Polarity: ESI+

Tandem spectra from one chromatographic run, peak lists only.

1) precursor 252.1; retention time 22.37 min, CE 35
206.1 -> 1000
234.0 -> 979

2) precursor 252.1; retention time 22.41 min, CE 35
206.1 -> 1000
234.0 -> 999

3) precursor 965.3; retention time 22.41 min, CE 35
937.1 -> 1000
833.0 -> 527
789.0 -> 288
792.5 -> 240
836.6 -> 239
318.2 -> 228
507.2 -> 206
465.2 -> 186
802.9 -> 142
884.9 -> 139
779.2 -> 127
333.0 -> 92
916.5 -> 76
892.9 -> 59
894.8 -> 46
893.9 -> 37

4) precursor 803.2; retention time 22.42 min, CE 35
333.1 -> 1000
309.1 -> 588
496.2 -> 570
729.2 -> 484
495.1 -> 368
318.1 -> 273
672.8 -> 187
757.6 -> 166
592.6 -> 148
785.3 -> 142
478.5 -> 141
370.9 -> 137
680.4 -> 125
561.2 -> 120
464.4 -> 110
729.8 -> 107
699.1 -> 101
366.4 -> 91
787.9 -> 87
509.2 -> 85
578.4 -> 82
671.3 -> 81

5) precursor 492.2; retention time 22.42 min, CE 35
456.8 -> 1000
440.7 -> 202
209.3 -> 196
191.2 -> 125
454.6 -> 106
456.1 -> 92
173.3 -> 51
475.5 -> 41
474.0 -> 33
483.7 -> 29
428.1 -> 24
231.0 -> 23
398.6 -> 22
421.1 -> 21

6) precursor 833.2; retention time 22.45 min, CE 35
332.9 -> 1000
814.8 -> 634
685.5 -> 401
338.9 -> 305
821.4 -> 294
808.5 -> 208
786.5 -> 190
538.0 -> 174
758.9 -> 167
627.6 -> 137
652.2 -> 135
683.4 -> 131
355.9 -> 112
810.7 -> 107
629.8 -> 102
566.5 -> 101
801.3 -> 87
595.3 -> 85
664.9 -> 77
480.9 -> 72
607.3 -> 69
584.4 -> 68

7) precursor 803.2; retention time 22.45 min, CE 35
496.2 -> 1000
333.0 -> 581
729.5 -> 320
784.8 -> 302
736.9 -> 271
478.2 -> 248
792.2 -> 187
495.1 -> 167
308.3 -> 162
345.9 -> 160
672.8 -> 137
766.3 -> 136
309.2 -> 116
785.9 -> 105
429.1 -> 103
666.7 -> 100
317.5 -> 88
669.4 -> 88
674.3 -> 80
526.3 -> 78
720.3 -> 78
685.0 -> 77

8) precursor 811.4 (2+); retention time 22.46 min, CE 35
736.9 -> 1000
680.4 -> 581
1165.5 -> 188
788.4 -> 146
666.2 -> 146
722.8 -> 103
793.5 -> 100
1222.6 -> 82
1164.6 -> 79
1066.4 -> 75
1166.6 -> 75
789.1 -> 64
728.1 -> 61
737.9 -> 59
666.9 -> 46
794.5 -> 38
723.5 -> 35
1223.6 -> 28
1065.4 -> 27
995.5 -> 26
801.8 -> 26
994.5 -> 25

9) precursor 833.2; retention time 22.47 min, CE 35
333.1 -> 1000
494.9 -> 701
788.6 -> 621
702.7 -> 346
815.3 -> 334
339.1 -> 321
302.2 -> 200
814.2 -> 191
477.2 -> 178
592.6 -> 155
676.9 -> 154
564.3 -> 148
759.4 -> 148
674.1 -> 146
554.6 -> 144
810.3 -> 144
631.8 -> 116
583.2 -> 113
601.3 -> 99
818.4 -> 99
671.3 -> 99
778.9 -> 97

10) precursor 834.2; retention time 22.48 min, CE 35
802.2 -> 1000
695.8 -> 849
752.1 -> 752
794.4 -> 625
793.6 -> 396
738.5 -> 394
816.9 -> 375
789.5 -> 289
671.3 -> 264
681.8 -> 241
718.5 -> 183
319.3 -> 173
502.1 -> 164
803.0 -> 159
333.2 -> 147
743.0 -> 145
353.1 -> 144
496.2 -> 142
640.3 -> 118
806.5 -> 106
626.7 -> 97
482.1 -> 96

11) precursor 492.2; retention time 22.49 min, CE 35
456.7 -> 1000
209.2 -> 323
438.2 -> 276
440.8 -> 233
474.4 -> 220
482.7 -> 167
436.0 -> 152
263.4 -> 129
382.3 -> 89
330.4 -> 86
325.1 -> 84
363.1 -> 84
191.2 -> 78
331.0 -> 77
476.8 -> 73
376.4 -> 72
466.7 -> 72
371.2 -> 68
439.2 -> 68
241.9 -> 67
454.5 -> 60
264.2 -> 59

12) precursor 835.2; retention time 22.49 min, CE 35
794.6 -> 1000
802.6 -> 913
803.5 -> 812
752.9 -> 676
696.7 -> 666
682.5 -> 561
817.2 -> 492
793.6 -> 308
642.2 -> 283
482.9 -> 259
795.5 -> 198
679.4 -> 198
761.3 -> 176
334.1 -> 159
730.4 -> 157
812.3 -> 154
329.3 -> 149
674.1 -> 146
339.8 -> 146
681.4 -> 141
827.7 -> 141
482.0 -> 136

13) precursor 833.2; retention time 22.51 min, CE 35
333.2 -> 1000
339.1 -> 616
495.0 -> 464
477.0 -> 156
318.2 -> 153
671.2 -> 152
375.1 -> 137
815.2 -> 133
801.5 -> 123
818.5 -> 85
680.5 -> 75
815.9 -> 62
733.5 -> 60
783.4 -> 59
797.3 -> 56
667.2 -> 52
555.2 -> 48
809.7 -> 47
695.4 -> 45
678.4 -> 43
814.4 -> 41
786.7 -> 39

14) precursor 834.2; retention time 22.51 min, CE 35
793.7 -> 1000
802.3 -> 832
334.2 -> 560
695.7 -> 488
738.3 -> 412
482.1 -> 411
333.1 -> 284
658.1 -> 281
816.9 -> 240
752.4 -> 234
495.3 -> 205
825.5 -> 194
339.0 -> 179
759.3 -> 171
652.5 -> 168
739.0 -> 155
794.6 -> 143
671.9 -> 136
815.8 -> 130
255.9 -> 121
273.2 -> 118
686.6 -> 112

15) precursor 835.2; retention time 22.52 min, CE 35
802.9 -> 1000
752.9 -> 416
696.3 -> 385
794.3 -> 249
753.5 -> 231
808.6 -> 139
786.6 -> 137
746.9 -> 122
732.9 -> 120
673.2 -> 117
482.3 -> 113
793.4 -> 103
696.9 -> 99
664.1 -> 92
408.1 -> 89
803.6 -> 83
481.3 -> 83
825.9 -> 74
659.5 -> 72
654.9 -> 72
759.8 -> 69
715.1 -> 67

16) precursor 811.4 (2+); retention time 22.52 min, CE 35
736.8 -> 1000
680.3 -> 574
737.4 -> 329
666.2 -> 173
1165.5 -> 163
722.7 -> 138
793.6 -> 131
788.3 -> 110
1222.6 -> 105
1164.5 -> 71
789.0 -> 66
1066.5 -> 62
681.4 -> 57
666.8 -> 57
723.5 -> 55
728.5 -> 53
1221.6 -> 51
1166.4 -> 42
727.7 -> 42
794.5 -> 41
995.2 -> 35
1065.6 -> 34

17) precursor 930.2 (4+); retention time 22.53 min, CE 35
1190.8 -> 1000
876.3 -> 645
897.7 -> 624
1201.8 -> 614
888.9 -> 584
1161.8 -> 548
916.4 -> 509
902.1 -> 500
905.7 -> 478
1134.8 -> 428
1184.8 -> 427
911.6 -> 426
890.1 -> 397
914.9 -> 397
1109.7 -> 391
879.3 -> 391
914.2 -> 387
1169.8 -> 366
892.3 -> 362
1115.6 -> 341
1168.0 -> 305
1163.9 -> 294

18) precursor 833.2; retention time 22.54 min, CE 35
333.1 -> 1000
339.1 -> 294
495.1 -> 212
801.2 -> 197
814.5 -> 165
671.2 -> 150
817.7 -> 130
797.2 -> 101
744.5 -> 89
619.7 -> 85
810.3 -> 80
375.1 -> 78
825.7 -> 78
779.2 -> 62
551.2 -> 58
400.0 -> 55
479.3 -> 53
274.3 -> 52
356.2 -> 51
321.3 -> 51
742.3 -> 50
584.4 -> 46

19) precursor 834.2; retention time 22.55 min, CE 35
802.4 -> 1000
333.2 -> 810
695.8 -> 604
681.8 -> 588
334.2 -> 512
793.9 -> 346
738.3 -> 315
694.9 -> 268
460.6 -> 227
260.4 -> 225
698.3 -> 217
780.2 -> 214
779.1 -> 201
495.0 -> 191
669.2 -> 172
400.2 -> 169
375.2 -> 167
472.1 -> 163
339.1 -> 159
701.8 -> 139
391.1 -> 128
819.4 -> 123

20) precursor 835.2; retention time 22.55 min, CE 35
802.9 -> 1000
794.0 -> 450
824.3 -> 352
696.4 -> 289
752.8 -> 260
826.3 -> 181
572.3 -> 172
799.5 -> 156
695.8 -> 119
745.2 -> 117
817.4 -> 110
473.3 -> 107
810.9 -> 101
682.8 -> 97
791.5 -> 84
809.5 -> 83
720.5 -> 83
795.0 -> 80
805.9 -> 75
632.5 -> 69
559.2 -> 68
718.4 -> 66

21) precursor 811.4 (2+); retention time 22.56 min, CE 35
736.7 -> 1000
680.4 -> 600
737.5 -> 332
788.4 -> 191
1165.5 -> 186
722.9 -> 168
679.8 -> 121
666.2 -> 121
1222.6 -> 97
1164.4 -> 96
1066.5 -> 76
794.0 -> 74
1166.5 -> 65
793.3 -> 56
1065.5 -> 54
728.7 -> 49
1221.6 -> 43
727.7 -> 42
667.0 -> 42
995.4 -> 42
681.4 -> 40
723.6 -> 37

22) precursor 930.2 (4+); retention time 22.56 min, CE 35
914.3 -> 1000
897.5 -> 723
1202.4 -> 654
901.0 -> 615
901.8 -> 575
1142.8 -> 567
1188.6 -> 555
915.2 -> 476
869.5 -> 442
1201.4 -> 407
893.6 -> 388
917.1 -> 385
1155.9 -> 368
864.7 -> 362
1104.4 -> 361
905.5 -> 356
876.6 -> 353
879.3 -> 351
1191.4 -> 348
1107.4 -> 342
1190.6 -> 322
1145.2 -> 307

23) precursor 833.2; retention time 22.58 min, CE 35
333.2 -> 1000
339.1 -> 701
495.1 -> 458
318.1 -> 195
767.3 -> 191
652.4 -> 178
375.1 -> 168
332.1 -> 100
772.2 -> 97
815.0 -> 86
537.0 -> 85
630.9 -> 72
551.1 -> 68
670.6 -> 67
669.3 -> 62
317.3 -> 57
399.3 -> 53
814.3 -> 51
320.8 -> 47
702.8 -> 45
356.0 -> 41
285.1 -> 40

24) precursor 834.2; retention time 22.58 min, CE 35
802.4 -> 1000
695.9 -> 884
752.3 -> 770
794.0 -> 663
818.0 -> 300
682.0 -> 257
333.2 -> 213
339.3 -> 175
808.4 -> 173
658.3 -> 170
736.7 -> 151
815.1 -> 151
340.1 -> 149
816.3 -> 142
826.7 -> 141
821.3 -> 135
753.1 -> 118
662.4 -> 116
678.6 -> 115
571.3 -> 114
768.0 -> 114
772.0 -> 113

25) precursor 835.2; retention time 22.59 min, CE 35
802.7 -> 1000
753.2 -> 393
696.1 -> 364
752.5 -> 214
794.5 -> 198
803.5 -> 195
745.2 -> 106
798.5 -> 100
697.1 -> 97
759.5 -> 79
810.6 -> 79
627.7 -> 78
682.5 -> 71
731.9 -> 70
340.1 -> 67
816.8 -> 67
388.4 -> 66
681.7 -> 63
440.7 -> 58
795.2 -> 58
333.0 -> 56
472.2 -> 55

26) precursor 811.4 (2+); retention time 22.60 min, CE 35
736.7 -> 1000
680.2 -> 654
737.4 -> 546
788.5 -> 295
722.9 -> 273
1165.5 -> 247
681.0 -> 239
793.5 -> 181
666.5 -> 164
1164.5 -> 108
1065.5 -> 94
1066.4 -> 90
1222.7 -> 89
665.8 -> 79
1166.6 -> 73
728.1 -> 70
1221.6 -> 52
794.4 -> 51
1223.5 -> 40
308.3 -> 36
1359.7 -> 30
802.3 -> 30

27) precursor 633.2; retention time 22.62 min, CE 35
597.0 -> 1000
610.9 -> 929
593.9 -> 423
623.0 -> 344
605.3 -> 307
599.8 -> 306
618.1 -> 267
614.2 -> 242
612.9 -> 225
607.1 -> 209
583.1 -> 197
592.6 -> 189
454.3 -> 179
533.1 -> 123
586.2 -> 122
279.1 -> 121
505.2 -> 118
460.6 -> 116
589.5 -> 112
402.7 -> 107
544.6 -> 107
621.3 -> 103

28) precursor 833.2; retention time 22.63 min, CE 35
333.2 -> 1000
657.3 -> 863
758.4 -> 748
817.6 -> 630
809.7 -> 623
670.1 -> 606
801.3 -> 464
671.5 -> 454
813.3 -> 430
375.2 -> 374
794.7 -> 344
668.4 -> 325
721.5 -> 324
477.0 -> 310
627.5 -> 285
291.0 -> 278
714.5 -> 272
635.2 -> 265
702.2 -> 263
526.4 -> 232
498.1 -> 226
797.6 -> 220

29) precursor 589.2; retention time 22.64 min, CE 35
559.0 -> 1000
323.2 -> 449
311.1 -> 397
541.2 -> 200
523.1 -> 176
505.2 -> 111
401.2 -> 101
335.2 -> 89
291.1 -> 78
347.2 -> 77
365.1 -> 68
571.0 -> 60
419.1 -> 59
321.1 -> 58
340.8 -> 56
325.0 -> 55
417.1 -> 42
377.2 -> 42
279.2 -> 40
434.9 -> 37
229.2 -> 36
175.2 -> 35

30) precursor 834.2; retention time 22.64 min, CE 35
741.4 -> 1000
752.2 -> 975
807.2 -> 707
759.7 -> 588
695.9 -> 503
780.7 -> 502
802.3 -> 500
817.8 -> 401
743.5 -> 378
339.1 -> 373
415.1 -> 359
754.1 -> 348
738.7 -> 340
696.5 -> 324
818.9 -> 312
767.5 -> 308
642.5 -> 286
554.6 -> 257
678.5 -> 251
794.1 -> 243
736.3 -> 241
702.0 -> 237

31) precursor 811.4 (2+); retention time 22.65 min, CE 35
736.9 -> 1000
680.4 -> 484
1165.5 -> 169
722.9 -> 136
788.3 -> 115
793.6 -> 93
666.2 -> 85
1164.5 -> 77
1222.6 -> 77
737.8 -> 57
789.0 -> 54
1066.4 -> 53
728.0 -> 43
1065.4 -> 40
666.9 -> 40
1166.6 -> 32
995.4 -> 32
681.4 -> 30
671.5 -> 29
794.5 -> 24
1223.5 -> 23
1221.5 -> 21

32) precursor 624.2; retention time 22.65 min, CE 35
588.9 -> 1000
559.0 -> 999
588.3 -> 302
541.0 -> 205
311.1 -> 180
523.0 -> 167
323.2 -> 109
341.0 -> 51
505.0 -> 42
347.3 -> 27
325.2 -> 26
401.1 -> 23
419.1 -> 21

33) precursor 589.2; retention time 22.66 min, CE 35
559.0 -> 1000
323.1 -> 509
311.1 -> 341
541.0 -> 328
523.1 -> 244
505.0 -> 125
401.3 -> 101
291.2 -> 91
419.2 -> 86
571.2 -> 77
335.2 -> 76
377.1 -> 74
347.3 -> 74
365.1 -> 65
417.0 -> 56
229.2 -> 48
383.1 -> 42
341.0 -> 42
325.0 -> 37
353.2 -> 37
435.0 -> 35
333.2 -> 35

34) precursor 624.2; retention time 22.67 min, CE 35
588.9 -> 1000
559.1 -> 649
541.2 -> 144
523.0 -> 142
311.1 -> 138
588.0 -> 84
323.1 -> 63
505.0 -> 47
340.8 -> 43
325.2 -> 40
419.2 -> 29
335.2 -> 21

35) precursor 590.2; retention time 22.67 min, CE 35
560.1 -> 1000
323.1 -> 409
559.1 -> 362
324.1 -> 325
542.2 -> 305
524.0 -> 299
312.2 -> 260
311.2 -> 219
571.9 -> 134
506.1 -> 113
402.2 -> 104
335.0 -> 93
541.1 -> 93
378.2 -> 85
401.2 -> 84
420.3 -> 78
336.1 -> 72
292.2 -> 64
348.3 -> 62
418.0 -> 59
291.2 -> 51
505.0 -> 49

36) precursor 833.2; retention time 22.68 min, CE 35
818.1 -> 1000
767.5 -> 510
715.8 -> 498
621.7 -> 486
744.9 -> 475
553.4 -> 455
425.1 -> 449
627.1 -> 444
816.7 -> 428
668.3 -> 404
554.2 -> 397
797.5 -> 371
355.1 -> 354
801.4 -> 351
670.4 -> 350
766.3 -> 328
339.2 -> 319
505.3 -> 272
333.0 -> 253
678.3 -> 244
618.8 -> 223
814.6 -> 204

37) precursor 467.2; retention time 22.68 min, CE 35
305.1 -> 1000
449.2 -> 287
440.7 -> 177
284.2 -> 141
225.1 -> 135
383.3 -> 113
423.1 -> 102
394.5 -> 95
375.8 -> 88
451.0 -> 81
405.2 -> 80
235.1 -> 78
268.5 -> 75
269.5 -> 69
387.1 -> 55
365.2 -> 51
407.7 -> 50
453.8 -> 50
421.3 -> 47
368.9 -> 46
431.0 -> 45
351.4 -> 44

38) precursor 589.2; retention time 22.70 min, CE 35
559.0 -> 1000
323.1 -> 548
311.1 -> 454
541.0 -> 328
523.1 -> 284
505.1 -> 132
401.3 -> 131
335.1 -> 131
377.2 -> 94
419.2 -> 90
347.2 -> 79
365.1 -> 78
291.2 -> 77
571.1 -> 59
229.3 -> 56
340.9 -> 55
279.2 -> 53
353.1 -> 43
325.2 -> 39
417.1 -> 38
321.2 -> 32
315.3 -> 32

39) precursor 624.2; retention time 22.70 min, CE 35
589.0 -> 1000
559.0 -> 902
588.4 -> 285
541.2 -> 183
311.1 -> 161
523.1 -> 161
323.1 -> 129
401.1 -> 55
505.2 -> 48
341.0 -> 44
540.5 -> 42
325.3 -> 35
335.2 -> 29
419.1 -> 23

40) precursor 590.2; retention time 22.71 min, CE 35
560.1 -> 1000
324.2 -> 341
312.2 -> 305
542.1 -> 279
524.1 -> 277
559.2 -> 259
311.1 -> 214
323.1 -> 187
506.0 -> 85
571.4 -> 72
336.2 -> 67
402.2 -> 65
348.1 -> 64
401.2 -> 56
229.1 -> 52
541.2 -> 50
291.2 -> 47
572.2 -> 44
366.1 -> 39
326.2 -> 39
335.2 -> 37
354.1 -> 36

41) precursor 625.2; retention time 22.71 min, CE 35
590.0 -> 1000
560.0 -> 823
524.2 -> 167
607.2 -> 165
589.2 -> 162
542.2 -> 143
413.3 -> 126
312.2 -> 104
324.1 -> 79
311.1 -> 56
593.2 -> 45
588.6 -> 43
323.1 -> 37
395.1 -> 32
378.3 -> 30
401.5 -> 30
541.5 -> 30
326.3 -> 27
342.0 -> 25
336.2 -> 22
523.3 -> 21
381.3 -> 20

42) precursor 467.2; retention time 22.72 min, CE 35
305.2 -> 1000
423.2 -> 313
335.0 -> 305
203.1 -> 200
458.4 -> 185
386.7 -> 171
448.8 -> 161
389.4 -> 113
219.5 -> 113
405.1 -> 106
225.4 -> 96
431.5 -> 84
423.9 -> 83
291.0 -> 79
421.5 -> 65
273.2 -> 64
316.0 -> 62
449.4 -> 62
323.1 -> 60
440.3 -> 60
361.3 -> 59
378.2 -> 57

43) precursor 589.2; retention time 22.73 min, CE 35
559.1 -> 1000
323.2 -> 482
311.2 -> 379
541.1 -> 292
523.1 -> 223
401.2 -> 129
505.2 -> 125
335.2 -> 118
377.2 -> 102
229.2 -> 65
419.2 -> 63
291.2 -> 61
347.0 -> 59
571.2 -> 57
365.2 -> 56
325.2 -> 43
279.2 -> 39
251.3 -> 39
417.2 -> 36
333.2 -> 36
353.3 -> 34
340.7 -> 33

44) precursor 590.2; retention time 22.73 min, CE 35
560.1 -> 1000
324.2 -> 350
312.1 -> 236
524.2 -> 234
542.2 -> 215
323.2 -> 206
559.1 -> 202
311.1 -> 177
402.2 -> 101
506.1 -> 97
348.3 -> 63
505.2 -> 59
420.2 -> 57
366.1 -> 53
335.2 -> 47
378.3 -> 44
292.2 -> 44
435.9 -> 44
541.5 -> 41
336.2 -> 39
572.2 -> 39
341.2 -> 35

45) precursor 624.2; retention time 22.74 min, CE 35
588.8 -> 1000
559.0 -> 771
541.0 -> 201
311.2 -> 166
523.2 -> 161
323.1 -> 111
588.0 -> 94
522.6 -> 48
340.8 -> 41
505.1 -> 35
335.1 -> 30
377.1 -> 23
487.1 -> 22

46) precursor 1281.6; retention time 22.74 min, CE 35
1263.1 -> 1000
1105.3 -> 779
759.2 -> 473

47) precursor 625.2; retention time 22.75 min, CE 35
589.9 -> 1000
560.1 -> 695
589.3 -> 234
524.0 -> 223
607.3 -> 222
542.0 -> 150
413.3 -> 138
559.4 -> 130
312.2 -> 111
324.2 -> 82
506.1 -> 73
311.3 -> 62
323.1 -> 42
395.3 -> 36
378.2 -> 33
402.1 -> 29
326.5 -> 28
342.2 -> 28
541.3 -> 22
325.7 -> 21
608.4 -> 20

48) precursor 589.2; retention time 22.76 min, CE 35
559.1 -> 1000
323.2 -> 471
311.2 -> 408
541.1 -> 355
523.0 -> 220
401.1 -> 141
505.2 -> 118
335.3 -> 93
347.1 -> 74
341.1 -> 67
377.2 -> 56
229.2 -> 53
333.2 -> 50
365.2 -> 48
419.2 -> 47
279.2 -> 41
325.2 -> 39
291.2 -> 37
417.0 -> 36
175.2 -> 31
353.1 -> 29
187.3 -> 25

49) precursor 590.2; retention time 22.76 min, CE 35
560.1 -> 1000
542.0 -> 483
312.2 -> 375
323.2 -> 371
324.2 -> 351
559.5 -> 336
524.2 -> 205
311.2 -> 194
336.2 -> 116
280.2 -> 104
378.1 -> 88
420.1 -> 86
506.1 -> 80
354.1 -> 74
572.3 -> 71
402.1 -> 68
353.2 -> 61
348.2 -> 59
366.2 -> 59
291.1 -> 58
230.3 -> 57
229.2 -> 57

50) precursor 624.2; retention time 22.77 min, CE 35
588.8 -> 1000
559.0 -> 742
541.2 -> 177
523.0 -> 173
311.1 -> 137
323.1 -> 112
341.1 -> 33
325.1 -> 29
377.1 -> 22
335.2 -> 22
587.1 -> 21
504.9 -> 21
401.2 -> 20

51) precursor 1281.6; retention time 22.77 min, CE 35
1193.6 -> 1000
759.4 -> 306
745.1 -> 297

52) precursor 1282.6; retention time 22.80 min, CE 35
1223.5 -> 1000
1228.6 -> 958
958.4 -> 713
1246.5 -> 469
1110.7 -> 295

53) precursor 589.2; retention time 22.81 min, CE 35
559.0 -> 1000
323.2 -> 459
311.1 -> 387
541.2 -> 239
523.1 -> 216
505.2 -> 114
335.2 -> 103
401.2 -> 79
419.1 -> 74
291.3 -> 74
347.2 -> 65
365.1 -> 57
377.2 -> 51
229.2 -> 51
325.2 -> 47
353.1 -> 46
435.1 -> 39
571.1 -> 38
279.2 -> 37
341.0 -> 36
417.1 -> 36
315.2 -> 31

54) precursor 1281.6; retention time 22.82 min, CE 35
941.9 -> 1000

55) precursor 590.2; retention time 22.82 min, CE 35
560.1 -> 1000
524.1 -> 346
324.2 -> 321
542.1 -> 298
323.2 -> 237
559.4 -> 219
312.1 -> 207
311.2 -> 158
506.1 -> 111
402.1 -> 99
572.2 -> 90
348.2 -> 88
420.2 -> 85
336.3 -> 75
366.0 -> 72
292.2 -> 70
342.1 -> 51
541.5 -> 43
378.2 -> 43
176.2 -> 41
230.3 -> 40
335.4 -> 36

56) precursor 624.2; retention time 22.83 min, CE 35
588.7 -> 1000
558.9 -> 686
541.0 -> 190
311.1 -> 140
523.0 -> 129
323.3 -> 90
341.0 -> 46
325.2 -> 34
505.2 -> 33
418.9 -> 27
335.2 -> 23
592.2 -> 22

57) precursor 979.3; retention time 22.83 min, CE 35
965.7 -> 1000
963.8 -> 451
933.6 -> 231
619.1 -> 229
405.1 -> 224
317.2 -> 216
620.6 -> 189
729.6 -> 160
935.0 -> 150
780.9 -> 135
389.4 -> 132
667.4 -> 127
846.8 -> 121
302.5 -> 90
566.5 -> 68
950.8 -> 63

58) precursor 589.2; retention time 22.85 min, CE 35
559.1 -> 1000
311.1 -> 428
323.2 -> 403
523.1 -> 258
541.1 -> 178
505.1 -> 121
377.2 -> 120
335.2 -> 87
279.1 -> 74
571.1 -> 73
401.1 -> 69
419.1 -> 63
347.2 -> 56
341.0 -> 56
291.0 -> 53
365.0 -> 46
251.3 -> 40
417.1 -> 38
353.1 -> 37
437.1 -> 30
435.0 -> 29
379.1 -> 29

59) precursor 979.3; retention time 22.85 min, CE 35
812.4 -> 1000
847.2 -> 997
816.2 -> 429
475.0 -> 412
961.4 -> 300
755.3 -> 282
338.7 -> 214
321.1 -> 107
943.5 -> 96

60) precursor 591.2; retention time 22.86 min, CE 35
411.1 -> 1000
573.1 -> 991
289.1 -> 920
375.2 -> 897
393.0 -> 887
271.0 -> 837
561.2 -> 568
555.0 -> 520
501.0 -> 500
564.1 -> 408
543.1 -> 371
429.3 -> 361
323.3 -> 342
229.1 -> 311
367.3 -> 290
525.1 -> 290
205.1 -> 286
517.8 -> 272
495.4 -> 258
308.7 -> 231
547.3 -> 230
415.2 -> 228

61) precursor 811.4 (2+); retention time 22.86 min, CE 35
736.8 -> 1000
680.2 -> 562
737.4 -> 316
722.9 -> 207
1165.5 -> 189
788.3 -> 177
666.2 -> 136
681.1 -> 127
789.0 -> 110
793.5 -> 95
1164.5 -> 86
1066.5 -> 85
728.1 -> 70
1222.6 -> 61
666.9 -> 46
995.5 -> 44
1166.5 -> 41
1065.5 -> 38
1221.6 -> 36
1223.6 -> 33
1067.6 -> 32
794.1 -> 32

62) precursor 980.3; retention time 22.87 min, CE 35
941.6 -> 1000
938.5 -> 663
524.4 -> 454
891.6 -> 358
810.3 -> 303
848.0 -> 237
623.2 -> 236
953.9 -> 221
798.2 -> 159
756.5 -> 157
706.4 -> 136
673.5 -> 119
866.5 -> 108
776.6 -> 105
959.0 -> 64
917.9 -> 64
425.3 -> 57

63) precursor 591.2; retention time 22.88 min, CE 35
289.1 -> 1000
393.0 -> 971
375.3 -> 817
410.9 -> 741
307.2 -> 655
573.1 -> 612
561.3 -> 526
231.3 -> 454
520.7 -> 447
181.1 -> 393
325.2 -> 315
205.1 -> 270
492.2 -> 268
351.0 -> 256
501.4 -> 246
252.9 -> 244
525.1 -> 238
429.5 -> 236
324.4 -> 235
229.1 -> 225
563.8 -> 224
348.8 -> 223
